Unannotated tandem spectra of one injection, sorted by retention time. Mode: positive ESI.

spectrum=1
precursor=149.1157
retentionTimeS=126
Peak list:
[93.0318]=209;
[104.9544]=209;
[105.0312]=999;
[105.0706]=181;
[106.0388]=238;
[117.0874]=181;
[118.0446]=219;
[118.0929]=247;
[121.0619]=276;
[121.1078]=181;
[128.0596]=209;
[131.1080]=324;
[132.0030]=200;
[133.9600]=181;
[136.0529]=200;
[149.1132]=856

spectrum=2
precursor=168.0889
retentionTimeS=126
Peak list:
[91.0557]=24;
[94.0335]=37;
[96.9947]=40;
[100.0812]=26;
[103.0401]=27;
[105.0665]=27;
[107.0546]=30;
[111.0080]=26;
[114.0440]=27;
[117.0895]=283;
[118.0943]=26;
[121.0501]=35;
[124.0574]=35;
[125.0559]=25;
[126.0279]=62;
[129.0174]=29;
[130.9966]=27;
[131.1046]=102;
[132.0572]=86;
[139.0491]=29;
[139.9814]=29;
[141.0508]=95;
[147.0296]=51;
[148.0522]=31;
[148.0737]=118;
[149.1160]=634;
[150.1180]=91;
[153.0235]=29;
[154.0261]=29;
[158.0268]=29;
[159.0832]=27;
[166.0565]=25;
[166.0898]=27;
[166.1438]=40;
[168.0895]=999

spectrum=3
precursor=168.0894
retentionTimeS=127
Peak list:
[96.9966]=43;
[103.0409]=61;
[107.0834]=47;
[109.0644]=59;
[112.0423]=43;
[117.0900]=205;
[121.0290]=45;
[121.0465]=47;
[123.0424]=108;
[125.0958]=34;
[128.0551]=47;
[129.0168]=38;
[131.0831]=43;
[131.1070]=120;
[132.1125]=45;
[134.0306]=59;
[141.0539]=52;
[141.0939]=52;
[148.0729]=63;
[149.1160]=640;
[150.1191]=147;
[151.0745]=45;
[151.1209]=81;
[151.8452]=61;
[153.0161]=45;
[153.0948]=52;
[155.0652]=47;
[163.0547]=50;
[164.1839]=72;
[166.1186]=63;
[168.0892]=999

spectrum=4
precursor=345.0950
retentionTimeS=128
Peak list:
[91.0519]=59;
[95.0138]=59;
[97.0260]=54;
[105.0314]=584;
[106.0352]=64;
[123.0396]=100;
[125.0572]=56;
[132.0843]=54;
[135.0443]=95;
[153.0495]=68;
[163.0399]=56;
[163.0742]=999;
[164.0765]=217;
[165.0517]=61;
[171.0979]=166;
[177.0484]=110;
[179.0311]=54;
[181.0447]=59;
[183.1297]=51;
[184.0728]=54;
[185.0793]=244;
[186.0856]=59;
[193.0514]=103;
[195.0619]=54;
[195.1286]=54;
[216.9790]=61;
[223.0846]=51;
[235.0720]=64;
[236.0627]=59;
[255.0512]=54;
[272.0868]=73;
[273.0729]=51;
[326.1699]=56;
[329.1353]=56;
[343.1195]=127;
[343.2016]=95

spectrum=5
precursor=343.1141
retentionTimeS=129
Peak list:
[99.0457]=75;
[105.0327]=590;
[106.0374]=150;
[110.0344]=97;
[111.0424]=64;
[113.1096]=67;
[123.0459]=75;
[125.0598]=198;
[127.0372]=83;
[134.0636]=78;
[135.0368]=61;
[137.0589]=64;
[139.0397]=78;
[148.0547]=67;
[153.0524]=95;
[154.0592]=161;
[163.0739]=999;
[164.0779]=173;
[165.0793]=83;
[168.0824]=67;
[171.0952]=95;
[177.0494]=70;
[181.0465]=217;
[184.0726]=58;
[184.8935]=67;
[185.0804]=445;
[191.0317]=58;
[195.0814]=58;
[237.0688]=64;
[258.1404]=61;
[266.0485]=67;
[311.2285]=67;
[317.1241]=61;
[332.7014]=72;
[341.2634]=72;
[343.1124]=159

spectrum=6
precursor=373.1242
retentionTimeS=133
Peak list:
[101.0583]=89;
[105.0308]=94;
[122.0307]=111;
[123.0387]=85;
[124.0486]=98;
[127.0470]=81;
[149.0871]=102;
[153.1465]=81;
[167.0659]=111;
[171.0914]=149;
[197.1278]=85;
[205.0839]=89;
[207.0618]=94;
[213.1090]=72;
[223.0880]=115;
[233.0760]=81;
[240.0044]=89;
[254.0870]=102;
[273.0895]=85;
[279.1351]=81;
[287.0057]=98;
[302.0654]=98;
[303.1306]=98;
[308.1008]=102;
[323.1109]=89;
[328.0327]=85;
[330.1895]=94;
[355.2214]=89;
[357.1340]=106;
[363.1633]=89;
[371.1794]=89;
[373.1226]=999

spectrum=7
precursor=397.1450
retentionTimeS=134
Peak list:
[104.0541]=61;
[104.1048]=67;
[109.0988]=64;
[123.0445]=67;
[124.0508]=67;
[139.0023]=82;
[141.0987]=67;
[142.0811]=73;
[167.0691]=302;
[177.0882]=162;
[177.1368]=64;
[184.0643]=58;
[194.0332]=58;
[209.0763]=999;
[210.0828]=144;
[213.0348]=73;
[222.0752]=58;
[227.0835]=70;
[228.1003]=70;
[235.1107]=73;
[255.0449]=64;
[260.0286]=61;
[263.1057]=58;
[270.0817]=58;
[284.0996]=61;
[314.1289]=64;
[320.1407]=73;
[345.1331]=79;
[345.1788]=67;
[351.1142]=70;
[353.0952]=67;
[363.1476]=64;
[373.1117]=61;
[395.1283]=70;
[395.2357]=61;
[397.1467]=486

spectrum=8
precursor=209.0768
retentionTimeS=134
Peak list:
[99.0457]=86;
[105.0318]=75;
[108.9991]=72;
[122.0615]=99;
[123.1093]=72;
[136.0112]=79;
[136.0715]=68;
[143.0466]=82;
[147.1144]=86;
[149.0597]=140;
[153.0408]=86;
[153.0900]=110;
[155.0642]=65;
[160.0427]=89;
[161.0579]=72;
[164.0133]=86;
[165.0844]=82;
[166.0585]=51;
[177.0516]=68;
[178.0615]=65;
[179.0764]=89;
[181.0880]=79;
[183.0652]=72;
[189.1322]=79;
[191.0345]=82;
[191.1362]=79;
[192.0691]=89;
[192.0967]=75;
[193.0450]=137;
[193.1231]=89;
[194.0531]=75;
[196.1270]=82;
[197.0804]=89;
[207.0969]=147;
[209.0768]=999

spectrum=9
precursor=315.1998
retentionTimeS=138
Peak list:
[105.0322]=193;
[106.0346]=42;
[127.0313]=42;
[140.0520]=35;
[146.0800]=50;
[149.0586]=999;
[150.0627]=61;
[152.9989]=37;
[156.1008]=42;
[158.1293]=37;
[159.0732]=37;
[171.0380]=38;
[171.0926]=52;
[177.0890]=111;
[182.0873]=42;
[184.0375]=35;
[190.0794]=40;
[191.0289]=37;
[219.1366]=49;
[226.0929]=45;
[231.0494]=37;
[231.0947]=47;
[242.0785]=44;
[253.0858]=35;
[253.2003]=40;
[257.0363]=42;
[268.1117]=42;
[269.0501]=37;
[288.0743]=40;
[288.1013]=44;
[295.0909]=37;
[295.1735]=37;
[299.1747]=38;
[313.1183]=52;
[313.1591]=85;
[315.1976]=277

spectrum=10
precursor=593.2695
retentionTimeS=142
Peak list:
[127.0380]=90;
[135.0368]=78;
[142.9848]=82;
[143.1084]=78;
[149.0555]=78;
[199.0669]=86;
[200.0668]=78;
[203.0645]=102;
[213.0638]=82;
[216.0341]=78;
[220.9980]=82;
[223.1430]=102;
[231.0705]=82;
[245.0386]=153;
[250.9244]=86;
[251.1227]=999;
[259.0612]=78;
[278.1327]=94;
[281.1315]=161;
[285.0285]=82;
[295.1102]=98;
[295.1735]=118;
[303.0024]=82;
[337.0987]=274;
[351.1700]=94;
[365.1277]=341;
[366.1367]=145;
[367.1065]=86;
[417.1518]=86;
[439.6719]=94;
[442.0865]=118;
[507.1018]=82;
[522.6110]=86;
[561.5104]=82;
[577.1840]=90;
[591.5202]=86

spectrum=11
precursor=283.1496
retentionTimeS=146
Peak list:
[95.0465]=58;
[99.0412]=70;
[105.0686]=72;
[108.9514]=78;
[109.0593]=64;
[113.0526]=67;
[121.1013]=75;
[133.1008]=61;
[141.0514]=64;
[157.9543]=58;
[157.9843]=58;
[165.0904]=116;
[166.0950]=75;
[171.1108]=58;
[178.0959]=61;
[187.1120]=64;
[197.1445]=96;
[203.0843]=61;
[205.1607]=72;
[209.0857]=78;
[209.1094]=113;
[211.0909]=72;
[221.1546]=58;
[226.0570]=61;
[231.1401]=64;
[237.1024]=64;
[238.1902]=70;
[246.1072]=64;
[249.1828]=70;
[259.0644]=70;
[261.0619]=67;
[263.0605]=64;
[267.1133]=96;
[268.0778]=64;
[281.1331]=177;
[283.1498]=999

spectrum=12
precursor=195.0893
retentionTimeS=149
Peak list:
[93.0537]=32;
[94.0625]=21;
[98.9745]=21;
[103.0385]=27;
[107.0468]=61;
[110.9757]=24;
[112.9638]=19;
[115.0534]=24;
[115.1444]=24;
[117.0421]=33;
[118.0463]=20;
[119.0165]=26;
[121.0613]=18;
[124.9937]=21;
[128.0529]=35;
[135.0560]=23;
[137.0267]=44;
[137.0496]=24;
[139.0525]=31;
[147.1127]=22;
[151.0547]=21;
[151.1454]=19;
[152.9866]=18;
[154.0483]=29;
[156.0263]=23;
[158.9955]=53;
[167.0733]=52;
[168.0583]=24;
[169.0619]=35;
[171.0432]=18;
[172.0562]=22;
[177.0512]=46;
[178.0647]=29;
[184.0606]=71;
[193.0606]=81;
[195.0901]=999

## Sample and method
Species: Homo sapiens
Instrument: maXis
Preparation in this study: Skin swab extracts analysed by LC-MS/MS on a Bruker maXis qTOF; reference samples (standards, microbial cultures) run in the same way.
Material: skin swab
Data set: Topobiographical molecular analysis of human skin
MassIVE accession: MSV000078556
